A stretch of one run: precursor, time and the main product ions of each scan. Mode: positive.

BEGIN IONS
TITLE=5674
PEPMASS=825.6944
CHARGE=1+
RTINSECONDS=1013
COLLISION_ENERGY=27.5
91.950 100
95.086 31
135.118 26
147.117 31
184.073 35
346.665 29
392.814 32
416.886 30
547.460 30
END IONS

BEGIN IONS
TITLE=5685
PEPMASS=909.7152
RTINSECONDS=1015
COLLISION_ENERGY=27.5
91.952 31
101.079 7
335.220 29
486.295 8
548.826 7
629.475 14
647.078 7
653.474 20
859.100 7
909.717 100
END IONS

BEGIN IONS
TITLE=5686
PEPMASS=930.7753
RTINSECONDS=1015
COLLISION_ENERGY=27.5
67.988 35
87.060 33
91.949 33
91.953 84
185.165 35
263.130 39
277.216 100
330.155 37
601.521 43
874.331 43
END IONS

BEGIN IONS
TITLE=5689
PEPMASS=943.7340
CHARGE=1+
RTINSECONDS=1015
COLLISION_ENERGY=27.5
91.953 100
114.000 24
115.134 21
138.846 26
208.932 28
297.824 25
663.488 32
943.730 98
END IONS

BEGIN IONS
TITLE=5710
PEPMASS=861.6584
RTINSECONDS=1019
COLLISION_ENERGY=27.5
91.953 67
97.954 17
138.902 17
154.933 18
217.226 17
261.147 89
477.179 19
579.395 23
779.689 23
861.658 100
END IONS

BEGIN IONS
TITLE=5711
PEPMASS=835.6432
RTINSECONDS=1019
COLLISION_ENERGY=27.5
82.035 19
91.952 100
184.075 65
245.092 25
261.148 81
409.768 24
652.604 40
692.544 25
699.837 25
END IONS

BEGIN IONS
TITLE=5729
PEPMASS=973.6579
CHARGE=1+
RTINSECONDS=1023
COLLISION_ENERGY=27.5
91.952 81
146.982 18
184.885 15
354.034 17
654.616 100
697.582 20
778.605 74
837.692 20
END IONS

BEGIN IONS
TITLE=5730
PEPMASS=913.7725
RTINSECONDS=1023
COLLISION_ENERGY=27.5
64.940 15
91.951 100
162.895 17
END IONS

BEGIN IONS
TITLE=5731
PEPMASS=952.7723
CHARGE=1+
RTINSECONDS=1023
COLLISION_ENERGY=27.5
73.939 27
91.952 100
249.069 38
306.905 33
END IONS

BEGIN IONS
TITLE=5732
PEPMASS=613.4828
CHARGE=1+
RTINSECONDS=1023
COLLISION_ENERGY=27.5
51.003 36
91.949 95
91.954 58
101.856 43
107.085 46
179.144 100
461.406 45
END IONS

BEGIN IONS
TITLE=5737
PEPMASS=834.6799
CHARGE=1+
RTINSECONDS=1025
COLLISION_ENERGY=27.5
91.950 8
104.015 2
184.074 10
221.132 2
239.800 2
354.929 2
402.281 2
651.360 2
733.229 2
834.682 100
END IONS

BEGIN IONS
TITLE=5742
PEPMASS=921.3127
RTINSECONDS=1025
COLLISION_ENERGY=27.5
91.948 34
91.954 31
167.056 49
184.074 58
225.044 57
239.096 100
299.062 33
321.239 28
639.495 31
640.503 70
END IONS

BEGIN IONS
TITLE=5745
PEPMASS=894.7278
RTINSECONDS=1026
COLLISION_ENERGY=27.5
81.070 2
86.097 4
91.949 2
95.086 3
135.117 2
179.143 3
184.074 100
277.217 4
614.483 2
894.724 7
END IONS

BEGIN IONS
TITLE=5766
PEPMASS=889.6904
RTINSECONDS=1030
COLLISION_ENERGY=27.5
91.948 12
91.954 17
98.854 10
289.178 9
317.209 25
506.912 9
607.434 18
609.451 10
635.459 9
889.694 100
END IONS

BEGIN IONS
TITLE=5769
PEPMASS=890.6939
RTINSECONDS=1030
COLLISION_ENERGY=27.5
89.109 12
90.077 10
91.951 61
111.103 13
184.075 21
283.856 14
317.210 19
610.441 15
688.767 15
890.697 100
END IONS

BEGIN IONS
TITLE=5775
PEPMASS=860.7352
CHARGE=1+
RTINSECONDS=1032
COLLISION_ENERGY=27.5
91.950 100
112.115 29
772.811 34
END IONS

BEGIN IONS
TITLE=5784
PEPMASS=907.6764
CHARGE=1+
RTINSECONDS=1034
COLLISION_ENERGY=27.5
64.020 13
66.063 16
76.967 16
81.070 13
91.954 67
179.814 15
184.074 100
192.180 21
656.625 40
780.618 28
END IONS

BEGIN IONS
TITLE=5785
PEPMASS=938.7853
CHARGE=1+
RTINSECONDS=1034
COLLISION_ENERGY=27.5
81.070 44
91.948 100
91.954 79
151.112 54
195.941 42
277.217 52
335.218 64
425.775 47
599.510 47
613.482 51
END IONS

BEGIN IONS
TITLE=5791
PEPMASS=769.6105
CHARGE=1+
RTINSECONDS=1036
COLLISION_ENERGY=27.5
81.965 4
91.952 13
136.050 3
145.084 4
182.045 4
393.125 5
433.820 4
769.612 100
END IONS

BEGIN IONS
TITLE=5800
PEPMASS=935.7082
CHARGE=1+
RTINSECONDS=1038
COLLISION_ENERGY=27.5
91.952 100
130.942 18
289.179 45
383.690 22
695.643 22
719.644 23
779.504 23
802.841 24
935.716 35
END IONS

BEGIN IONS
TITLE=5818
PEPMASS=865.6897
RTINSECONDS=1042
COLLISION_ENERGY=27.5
91.952 100
161.025 20
177.875 19
191.149 18
865.685 100
END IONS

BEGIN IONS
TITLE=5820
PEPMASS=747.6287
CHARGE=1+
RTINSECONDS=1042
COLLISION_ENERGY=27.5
91.949 100
91.955 72
233.117 67
252.866 34
461.904 34
566.649 35
586.566 40
END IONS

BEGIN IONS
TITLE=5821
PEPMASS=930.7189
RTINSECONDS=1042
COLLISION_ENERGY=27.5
91.950 100
91.956 37
158.964 30
184.074 48
226.952 26
304.003 26
534.688 25
646.829 25
647.504 35
901.688 25
END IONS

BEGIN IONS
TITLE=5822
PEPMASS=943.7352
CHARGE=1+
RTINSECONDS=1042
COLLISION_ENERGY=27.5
91.953 74
104.898 16
108.985 15
149.012 17
263.933 21
320.015 18
661.493 22
943.731 100
END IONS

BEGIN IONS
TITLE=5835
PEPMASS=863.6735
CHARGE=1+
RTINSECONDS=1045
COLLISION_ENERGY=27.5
91.948 24
91.954 40
216.781 11
289.179 41
477.842 13
583.436 23
607.432 25
623.506 13
863.674 100
END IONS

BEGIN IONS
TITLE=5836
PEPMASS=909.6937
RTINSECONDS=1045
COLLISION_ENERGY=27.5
82.950 19
91.951 100
184.074 24
355.856 18
413.807 23
601.357 20
648.667 21
668.640 24
END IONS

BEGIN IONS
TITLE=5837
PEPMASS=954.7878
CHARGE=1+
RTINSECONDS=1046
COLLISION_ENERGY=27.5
91.952 100
107.111 21
167.851 21
177.805 22
313.707 22
359.444 21
373.279 23
440.222 22
746.174 24
881.309 24
END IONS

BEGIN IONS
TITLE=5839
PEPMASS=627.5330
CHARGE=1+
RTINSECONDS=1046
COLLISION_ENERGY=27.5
54.939 32
82.871 40
91.948 82
91.954 63
94.002 47
185.187 47
224.248 45
242.877 54
478.237 52
627.530 100
END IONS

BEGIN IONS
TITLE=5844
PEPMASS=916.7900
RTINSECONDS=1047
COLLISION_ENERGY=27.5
91.952 70
95.086 24
101.857 27
315.193 24
317.209 100
318.214 61
340.802 27
636.468 89
637.474 33
825.714 25
END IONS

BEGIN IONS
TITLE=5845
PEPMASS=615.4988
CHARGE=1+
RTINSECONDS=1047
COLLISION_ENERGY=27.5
60.045 30
71.086 33
77.025 33
81.070 56
83.086 43
91.950 100
95.086 39
99.081 75
147.117 59
426.521 41
END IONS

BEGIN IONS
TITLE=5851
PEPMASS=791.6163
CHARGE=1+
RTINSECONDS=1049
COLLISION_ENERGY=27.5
91.948 12
91.953 28
184.074 14
421.808 11
424.011 11
489.392 27
511.376 35
599.502 21
621.483 37
791.619 100
END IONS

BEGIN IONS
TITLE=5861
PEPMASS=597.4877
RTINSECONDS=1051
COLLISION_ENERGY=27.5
81.070 42
91.952 100
95.086 45
135.973 28
187.065 28
263.242 39
278.295 31
304.909 32
597.487 90
END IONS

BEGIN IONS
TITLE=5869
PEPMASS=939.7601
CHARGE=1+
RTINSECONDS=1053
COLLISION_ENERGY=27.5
91.948 5
91.954 9
184.074 23
193.143 3
208.061 3
337.236 28
440.944 4
449.225 3
657.511 36
939.764 100
END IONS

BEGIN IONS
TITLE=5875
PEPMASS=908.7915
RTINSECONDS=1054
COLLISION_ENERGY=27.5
91.950 100
184.074 88
486.233 28
577.520 65
664.337 24
END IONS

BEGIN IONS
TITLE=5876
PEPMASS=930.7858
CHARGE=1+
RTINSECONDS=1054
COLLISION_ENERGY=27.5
76.097 28
91.948 51
91.953 100
131.910 36
139.055 32
143.876 32
886.918 39
END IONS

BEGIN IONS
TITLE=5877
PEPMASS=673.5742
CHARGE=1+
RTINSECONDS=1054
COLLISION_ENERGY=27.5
91.951 81
124.062 24
269.952 26
673.575 100
END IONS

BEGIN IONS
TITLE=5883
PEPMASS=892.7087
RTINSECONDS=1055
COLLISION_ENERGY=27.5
91.948 7
91.954 7
291.196 10
293.211 10
294.215 6
319.226 5
610.452 5
611.468 11
612.470 16
892.710 100
END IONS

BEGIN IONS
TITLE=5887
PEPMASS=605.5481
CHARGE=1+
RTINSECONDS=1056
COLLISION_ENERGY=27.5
62.008 24
91.952 100
598.191 33
605.549 63
END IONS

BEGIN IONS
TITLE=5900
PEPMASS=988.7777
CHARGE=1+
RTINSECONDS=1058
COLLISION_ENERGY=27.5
91.949 28
131.928 7
226.951 9
228.769 7
282.280 100
308.295 20
641.259 8
920.738 12
END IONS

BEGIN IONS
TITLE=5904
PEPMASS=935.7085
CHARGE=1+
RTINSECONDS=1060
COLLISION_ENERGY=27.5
75.093 56
87.870 59
511.783 70
633.324 82
647.687 68
817.238 72
832.001 77
935.713 100
END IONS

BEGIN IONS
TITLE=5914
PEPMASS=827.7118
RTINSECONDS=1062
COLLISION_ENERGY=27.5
81.070 43
91.948 59
91.955 100
123.888 34
184.074 39
259.754 40
264.107 40
267.969 33
401.431 58
767.677 40
END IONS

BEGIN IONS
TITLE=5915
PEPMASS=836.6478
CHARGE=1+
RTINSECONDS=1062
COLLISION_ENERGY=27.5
91.949 100
91.955 58
105.098 32
184.075 50
216.856 36
461.009 42
476.379 41
628.856 42
836.649 84
END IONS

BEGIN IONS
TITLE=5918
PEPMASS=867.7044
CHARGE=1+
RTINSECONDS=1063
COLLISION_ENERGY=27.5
91.949 17
291.195 8
473.759 7
585.449 11
587.466 13
611.460 10
657.875 8
731.784 7
779.767 7
867.705 100
END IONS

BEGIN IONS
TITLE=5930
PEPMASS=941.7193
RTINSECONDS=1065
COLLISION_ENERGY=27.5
91.952 100
97.132 37
149.045 39
181.175 33
637.484 45
END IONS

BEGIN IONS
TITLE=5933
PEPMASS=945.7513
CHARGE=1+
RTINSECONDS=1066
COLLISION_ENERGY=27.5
66.886 14
91.948 38
91.954 42
454.140 17
945.748 100
END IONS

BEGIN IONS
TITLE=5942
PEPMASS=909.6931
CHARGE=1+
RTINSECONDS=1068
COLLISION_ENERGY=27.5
81.028 23
91.949 33
91.953 57
134.149 23
170.015 26
184.074 100
617.934 28
END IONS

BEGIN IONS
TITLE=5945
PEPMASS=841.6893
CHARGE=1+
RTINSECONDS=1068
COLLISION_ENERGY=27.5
91.950 36
138.126 12
248.953 12
291.194 26
312.091 11
585.446 36
841.693 100
END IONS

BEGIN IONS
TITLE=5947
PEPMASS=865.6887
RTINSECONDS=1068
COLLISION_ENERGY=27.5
91.951 62
122.165 14
200.073 16
262.752 20
291.194 31
317.211 18
360.875 17
507.541 20
609.451 26
865.694 100
END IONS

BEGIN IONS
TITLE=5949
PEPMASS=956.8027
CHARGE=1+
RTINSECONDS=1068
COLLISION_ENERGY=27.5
91.954 100
269.617 41
278.026 47
END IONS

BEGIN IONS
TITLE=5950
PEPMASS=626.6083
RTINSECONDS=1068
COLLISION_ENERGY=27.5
91.953 100
266.992 51
442.333 46
473.005 45
579.307 42
END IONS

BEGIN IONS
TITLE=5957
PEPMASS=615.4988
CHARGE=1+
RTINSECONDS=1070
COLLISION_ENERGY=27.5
67.054 46
81.070 64
91.949 100
91.955 65
95.086 62
99.081 41
147.117 41
202.143 34
528.695 37
615.496 48
END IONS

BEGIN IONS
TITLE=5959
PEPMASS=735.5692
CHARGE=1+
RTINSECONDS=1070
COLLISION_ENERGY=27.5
91.953 60
188.193 15
188.211 15
367.225 100
711.073 16
735.569 66
END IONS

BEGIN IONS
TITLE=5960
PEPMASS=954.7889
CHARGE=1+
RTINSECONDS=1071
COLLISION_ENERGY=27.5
91.950 100
183.048 20
567.712 26
654.852 28
END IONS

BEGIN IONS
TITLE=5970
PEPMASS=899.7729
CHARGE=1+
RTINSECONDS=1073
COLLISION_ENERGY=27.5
81.070 93
91.950 76
91.955 51
95.086 100
97.101 48
109.102 53
184.074 92
337.275 58
339.291 78
601.518 71
END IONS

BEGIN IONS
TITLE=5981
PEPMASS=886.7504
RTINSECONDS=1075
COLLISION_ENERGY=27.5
81.070 37
91.949 100
91.955 56
95.086 52
99.081 35
184.074 52
601.516 53
656.369 34
708.811 36
829.862 36
END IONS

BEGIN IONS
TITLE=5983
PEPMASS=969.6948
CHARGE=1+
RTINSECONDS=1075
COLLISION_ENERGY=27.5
67.895 18
80.894 18
91.951 100
119.862 19
273.755 23
408.497 22
468.734 22
641.458 27
651.506 26
667.468 27
END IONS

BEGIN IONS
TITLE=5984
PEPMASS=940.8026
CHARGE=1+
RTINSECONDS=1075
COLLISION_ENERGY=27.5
67.940 27
72.953 27
91.950 100
187.081 31
233.067 33
337.237 33
346.254 33
394.223 30
787.896 38
END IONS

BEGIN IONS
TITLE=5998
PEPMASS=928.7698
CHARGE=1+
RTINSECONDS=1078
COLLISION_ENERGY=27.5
91.949 87
91.954 100
125.938 36
212.132 55
445.693 47
808.110 47
822.805 44
END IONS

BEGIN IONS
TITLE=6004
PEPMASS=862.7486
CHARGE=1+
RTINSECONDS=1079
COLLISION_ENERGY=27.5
91.950 100
146.867 23
391.688 26
461.352 31
709.584 28
END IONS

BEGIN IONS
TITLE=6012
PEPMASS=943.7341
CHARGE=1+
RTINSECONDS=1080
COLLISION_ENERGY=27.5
91.948 37
91.954 34
152.028 21
244.099 18
319.226 21
329.665 18
382.275 20
461.463 20
548.773 17
943.730 100
END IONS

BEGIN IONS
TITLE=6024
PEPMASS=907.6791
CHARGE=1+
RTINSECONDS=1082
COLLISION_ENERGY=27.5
81.070 22
91.952 100
108.110 19
149.049 24
184.075 33
305.077 24
512.033 23
512.109 25
567.589 26
END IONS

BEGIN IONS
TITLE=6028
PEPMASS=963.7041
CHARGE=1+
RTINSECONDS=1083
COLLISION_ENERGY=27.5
91.953 81
207.141 32
256.988 30
317.209 100
405.438 28
628.163 35
963.706 59
END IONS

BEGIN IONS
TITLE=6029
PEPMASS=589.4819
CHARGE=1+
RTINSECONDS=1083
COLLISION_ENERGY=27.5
57.070 32
91.949 100
91.955 74
95.086 52
109.101 33
122.022 33
155.037 31
169.216 32
298.132 38
380.913 38
END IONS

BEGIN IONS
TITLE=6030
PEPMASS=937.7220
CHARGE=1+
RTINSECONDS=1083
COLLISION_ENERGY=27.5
91.949 56
289.178 39
335.222 38
631.782 35
696.757 35
937.722 100
END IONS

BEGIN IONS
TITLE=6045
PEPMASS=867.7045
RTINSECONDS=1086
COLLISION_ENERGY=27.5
91.952 50
95.086 17
102.105 10
173.024 10
217.235 11
319.225 15
396.372 13
611.466 23
829.323 14
867.708 100
END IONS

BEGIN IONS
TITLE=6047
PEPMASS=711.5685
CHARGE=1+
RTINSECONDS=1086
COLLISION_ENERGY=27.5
57.941 11
91.954 29
192.893 9
205.928 13
325.215 96
327.230 48
343.225 46
395.963 11
579.734 11
711.573 100
END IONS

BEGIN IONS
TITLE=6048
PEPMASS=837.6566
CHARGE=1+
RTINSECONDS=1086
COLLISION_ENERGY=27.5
91.949 13
91.955 11
168.861 6
260.052 4
286.096 4
334.175 5
441.282 7
501.240 5
654.617 6
837.660 100
END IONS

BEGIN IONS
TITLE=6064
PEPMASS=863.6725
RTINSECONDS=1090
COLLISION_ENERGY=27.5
91.949 36
91.955 19
105.051 12
219.141 20
335.984 13
392.781 14
863.678 100
END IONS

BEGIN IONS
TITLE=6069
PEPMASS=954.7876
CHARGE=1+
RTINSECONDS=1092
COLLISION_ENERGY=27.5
81.873 21
91.950 100
127.035 23
337.337 23
397.924 23
458.744 25
END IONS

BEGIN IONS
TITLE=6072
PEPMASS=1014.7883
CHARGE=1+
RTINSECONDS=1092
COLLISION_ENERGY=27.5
91.948 14
91.954 19
165.115 7
192.060 7
193.913 6
282.280 100
310.312 62
407.060 6
642.692 9
890.640 8
END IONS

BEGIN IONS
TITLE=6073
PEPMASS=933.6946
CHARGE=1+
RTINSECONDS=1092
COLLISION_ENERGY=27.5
91.953 100
161.007 25
247.902 25
382.969 24
END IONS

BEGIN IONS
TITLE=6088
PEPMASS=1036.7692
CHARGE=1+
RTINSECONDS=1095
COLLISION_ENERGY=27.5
91.949 70
91.954 79
95.973 56
109.102 84
120.967 100
397.227 74
765.662 74
END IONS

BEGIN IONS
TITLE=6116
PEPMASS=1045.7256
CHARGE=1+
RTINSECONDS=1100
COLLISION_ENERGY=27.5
91.949 30
91.955 24
131.087 15
143.911 15
238.219 18
305.740 14
688.080 16
717.487 83
776.167 14
1045.736 100
END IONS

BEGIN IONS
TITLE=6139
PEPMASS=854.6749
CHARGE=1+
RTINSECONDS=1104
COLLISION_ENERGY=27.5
60.056 67
60.081 22
91.953 100
104.892 21
184.074 41
185.014 24
535.299 28
658.254 28
701.947 29
END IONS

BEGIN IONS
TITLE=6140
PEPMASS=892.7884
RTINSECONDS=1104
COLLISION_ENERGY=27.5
81.070 79
91.949 77
91.955 100
95.086 58
295.857 59
309.161 47
781.441 57
END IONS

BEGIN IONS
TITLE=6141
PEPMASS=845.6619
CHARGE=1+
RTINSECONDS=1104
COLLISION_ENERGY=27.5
86.106 23
91.059 16
91.952 100
124.914 17
184.074 79
845.668 78
END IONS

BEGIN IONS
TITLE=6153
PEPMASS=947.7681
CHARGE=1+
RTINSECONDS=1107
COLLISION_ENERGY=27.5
69.070 6
77.870 5
91.952 29
132.161 6
152.158 6
319.224 18
593.075 9
637.484 13
667.526 10
947.771 100
END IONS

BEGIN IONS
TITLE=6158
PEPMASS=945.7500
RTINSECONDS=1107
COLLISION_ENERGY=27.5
67.055 52
79.054 36
91.055 47
91.954 92
95.086 39
351.231 38
466.734 36
617.456 75
643.472 100
691.466 62
END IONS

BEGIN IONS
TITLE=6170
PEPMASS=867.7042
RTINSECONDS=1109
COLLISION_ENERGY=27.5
61.899 11
86.081 10
91.949 33
91.955 24
152.807 10
200.012 11
293.212 12
319.225 17
423.970 15
867.708 100
END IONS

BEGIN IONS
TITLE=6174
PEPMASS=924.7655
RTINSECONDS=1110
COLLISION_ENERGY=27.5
91.949 42
91.955 25
184.075 23
298.016 13
642.523 13
713.347 16
902.840 14
924.767 100
END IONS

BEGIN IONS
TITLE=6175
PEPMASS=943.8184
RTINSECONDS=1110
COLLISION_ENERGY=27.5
81.070 24
91.950 100
99.015 21
104.859 22
184.074 40
231.191 23
807.975 27
939.030 25
END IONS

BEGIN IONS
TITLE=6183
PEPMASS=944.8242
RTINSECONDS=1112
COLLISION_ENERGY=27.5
91.952 100
95.086 43
102.024 30
212.000 34
278.088 34
884.854 39
END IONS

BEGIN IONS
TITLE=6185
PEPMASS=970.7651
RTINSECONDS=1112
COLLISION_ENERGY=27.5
81.070 39
91.948 68
91.954 100
93.070 36
95.086 38
622.372 35
651.153 31
887.872 38
970.767 57
END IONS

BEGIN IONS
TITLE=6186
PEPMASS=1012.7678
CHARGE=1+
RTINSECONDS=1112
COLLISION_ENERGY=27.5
91.950 70
91.955 60
120.967 100
402.242 85
633.517 49
645.315 40
731.490 41
1000.396 40
END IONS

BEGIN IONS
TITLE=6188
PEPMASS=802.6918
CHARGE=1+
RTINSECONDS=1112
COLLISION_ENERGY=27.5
91.948 36
91.954 50
161.970 21
184.074 100
214.200 23
251.052 22
505.424 53
557.347 25
END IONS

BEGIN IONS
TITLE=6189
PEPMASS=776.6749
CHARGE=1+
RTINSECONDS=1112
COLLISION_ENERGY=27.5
91.951 100
184.074 49
188.910 48
259.156 44
411.217 54
635.031 54
END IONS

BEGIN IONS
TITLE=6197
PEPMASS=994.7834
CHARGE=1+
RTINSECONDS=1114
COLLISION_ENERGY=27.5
91.948 53
91.954 77
184.074 100
267.828 22
316.146 29
584.395 28
END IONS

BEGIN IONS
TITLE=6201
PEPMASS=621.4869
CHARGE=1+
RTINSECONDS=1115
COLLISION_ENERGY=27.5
67.054 68
69.070 61
79.054 47
81.070 52
91.952 100
93.070 32
95.086 42
303.356 33
569.916 35
END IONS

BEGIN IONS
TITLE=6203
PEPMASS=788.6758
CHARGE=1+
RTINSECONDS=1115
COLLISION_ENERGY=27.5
86.978 8
91.953 32
95.086 10
184.074 100
323.783 10
547.153 11
644.570 9
END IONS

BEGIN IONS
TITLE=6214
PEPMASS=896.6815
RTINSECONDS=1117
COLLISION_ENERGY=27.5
81.070 51
91.950 100
95.086 54
233.052 38
546.461 40
568.443 49
613.477 47
646.487 58
756.607 37
824.161 39
END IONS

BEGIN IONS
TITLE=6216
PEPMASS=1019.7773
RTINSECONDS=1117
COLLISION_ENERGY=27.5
84.028 22
91.951 100
220.976 22
248.979 21
430.866 21
552.599 22
END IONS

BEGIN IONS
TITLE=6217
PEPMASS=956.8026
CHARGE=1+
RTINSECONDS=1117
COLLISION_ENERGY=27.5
91.954 100
340.399 33
512.884 26
754.762 34
END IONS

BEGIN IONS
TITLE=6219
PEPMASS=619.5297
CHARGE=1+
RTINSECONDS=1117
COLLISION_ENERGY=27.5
55.055 40
69.070 47
83.086 49
91.948 100
91.954 92
95.086 50
109.102 56
135.117 48
191.014 39
270.202 53
END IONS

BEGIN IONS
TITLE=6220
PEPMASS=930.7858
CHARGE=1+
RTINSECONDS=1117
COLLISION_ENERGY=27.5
91.948 100
91.954 94
105.040 46
404.463 53
590.209 58
906.449 74
END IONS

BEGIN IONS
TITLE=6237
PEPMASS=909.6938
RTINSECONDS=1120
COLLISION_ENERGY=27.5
85.936 26
91.954 100
184.074 49
190.055 30
209.915 27
260.797 32
349.664 34
422.980 33
END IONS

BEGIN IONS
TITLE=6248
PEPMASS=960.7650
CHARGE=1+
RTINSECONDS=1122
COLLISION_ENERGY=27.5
67.055 37
81.070 44
91.953 100
95.086 40
265.256 33
586.008 36
649.521 71
715.895 42
END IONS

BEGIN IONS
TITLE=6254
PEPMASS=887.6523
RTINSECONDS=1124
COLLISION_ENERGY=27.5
80.910 31
91.948 70
91.954 70
184.074 100
194.224 36
511.399 41
781.941 39
END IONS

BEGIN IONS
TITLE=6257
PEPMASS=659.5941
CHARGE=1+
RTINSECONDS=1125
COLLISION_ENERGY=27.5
63.096 5
82.118 7
91.951 31
659.596 100
END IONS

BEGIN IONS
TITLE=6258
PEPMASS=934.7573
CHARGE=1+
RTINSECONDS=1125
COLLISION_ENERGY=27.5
87.600 19
87.850 18
91.950 100
107.252 19
139.276 19
155.608 21
END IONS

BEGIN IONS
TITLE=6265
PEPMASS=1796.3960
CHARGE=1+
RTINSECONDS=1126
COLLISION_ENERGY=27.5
240.227 30
279.811 30
405.098 32
465.726 42
897.702 52
921.707 92
922.708 100
947.718 52
1137.639 44
1566.202 55
END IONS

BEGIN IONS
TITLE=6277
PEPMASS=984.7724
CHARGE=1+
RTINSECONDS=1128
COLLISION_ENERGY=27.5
91.947 54
91.954 100
117.125 24
196.235 26
334.111 27
END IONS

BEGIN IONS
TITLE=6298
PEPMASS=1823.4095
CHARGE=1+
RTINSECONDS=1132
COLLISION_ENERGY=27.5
643.478 13
667.478 13
704.551 12
782.273 12
897.692 74
898.722 27
947.717 100
948.718 57
1091.010 13
1531.116 12
END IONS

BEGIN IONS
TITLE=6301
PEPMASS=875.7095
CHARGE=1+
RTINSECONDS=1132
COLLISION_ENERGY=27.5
67.055 76
81.070 93
91.951 92
93.070 83
95.086 100
109.102 73
121.102 72
161.133 63
595.475 78
875.702 89
END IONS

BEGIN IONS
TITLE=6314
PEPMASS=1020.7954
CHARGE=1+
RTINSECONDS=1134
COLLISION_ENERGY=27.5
79.054 63
91.055 75
91.949 94
91.954 100
95.086 57
233.039 58
259.273 61
456.938 55
724.980 56
845.041 62
END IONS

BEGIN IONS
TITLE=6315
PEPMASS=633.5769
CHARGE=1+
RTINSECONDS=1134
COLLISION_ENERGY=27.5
91.951 13
93.037 6
384.351 4
633.580 100
END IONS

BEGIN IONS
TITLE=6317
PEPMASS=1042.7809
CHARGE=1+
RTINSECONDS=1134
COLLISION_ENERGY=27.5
79.055 51
81.070 83
91.054 100
91.948 57
91.954 78
93.070 76
105.070 70
119.086 78
131.086 64
184.074 72
END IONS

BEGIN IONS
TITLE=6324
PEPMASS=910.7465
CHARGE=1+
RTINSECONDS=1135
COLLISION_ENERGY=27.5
81.070 39
91.949 100
95.086 43
123.039 29
151.887 29
216.801 28
346.662 34
570.996 30
575.502 43
716.272 38
END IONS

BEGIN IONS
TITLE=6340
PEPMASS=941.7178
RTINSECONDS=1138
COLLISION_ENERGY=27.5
81.070 34
91.948 30
91.954 41
93.070 32
95.086 36
121.101 30
317.208 36
319.226 29
341.210 63
941.725 100
END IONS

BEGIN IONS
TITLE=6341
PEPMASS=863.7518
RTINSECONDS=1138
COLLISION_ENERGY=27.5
62.017 28
91.949 100
91.954 75
115.010 36
204.894 39
277.217 47
289.178 56
603.519 41
662.160 51
774.681 47
END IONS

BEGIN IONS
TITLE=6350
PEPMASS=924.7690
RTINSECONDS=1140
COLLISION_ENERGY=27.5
69.070 42
91.950 100
121.101 49
330.899 43
386.703 47
620.477 43
640.502 52
645.486 42
646.489 62
759.915 43
END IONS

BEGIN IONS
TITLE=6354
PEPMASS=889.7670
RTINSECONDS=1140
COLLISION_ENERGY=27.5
91.951 100
95.086 54
109.102 51
289.177 55
350.778 47
388.717 59
426.000 50
451.391 41
607.434 53
629.334 48
END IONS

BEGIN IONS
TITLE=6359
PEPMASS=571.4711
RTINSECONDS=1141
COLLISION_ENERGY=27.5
67.055 80
69.070 75
81.070 66
83.945 54
91.954 100
93.070 51
95.086 84
207.206 53
233.952 57
385.716 71
END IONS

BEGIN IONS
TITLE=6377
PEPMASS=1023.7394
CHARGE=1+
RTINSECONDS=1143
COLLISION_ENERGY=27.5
91.951 100
144.074 17
343.226 19
432.904 18
598.289 19
695.499 58
1023.735 85
END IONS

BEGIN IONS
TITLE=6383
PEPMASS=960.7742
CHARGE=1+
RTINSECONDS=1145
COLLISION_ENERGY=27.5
91.951 100
121.101 20
127.015 22
154.161 18
246.149 21
375.460 19
824.036 22
END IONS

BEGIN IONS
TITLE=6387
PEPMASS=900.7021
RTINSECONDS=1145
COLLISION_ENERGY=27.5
83.086 23
91.954 92
184.074 100
190.937 25
511.549 28
695.840 26
END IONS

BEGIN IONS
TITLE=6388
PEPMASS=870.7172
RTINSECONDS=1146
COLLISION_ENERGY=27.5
81.070 14
91.951 50
148.098 12
184.073 30
208.228 16
293.209 15
614.491 24
648.557 14
776.158 16
870.728 100
END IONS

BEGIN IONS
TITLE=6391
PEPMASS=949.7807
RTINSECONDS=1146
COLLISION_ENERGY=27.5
73.055 30
81.070 59
91.950 100
95.086 65
139.817 41
291.837 38
319.225 57
488.928 52
639.495 71
644.084 37
END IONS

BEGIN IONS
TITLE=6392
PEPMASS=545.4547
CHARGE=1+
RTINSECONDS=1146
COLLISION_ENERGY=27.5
52.057 37
81.070 45
82.962 40
83.086 52
91.949 100
93.070 42
95.086 72
159.840 41
433.055 42
525.391 43
END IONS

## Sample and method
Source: Mus musculus
MS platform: Thermo Q Exactive Orbitrap
Treatment: vehicle
Medium: control diet
Material: blood plasma
This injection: diet: ctrl
Study: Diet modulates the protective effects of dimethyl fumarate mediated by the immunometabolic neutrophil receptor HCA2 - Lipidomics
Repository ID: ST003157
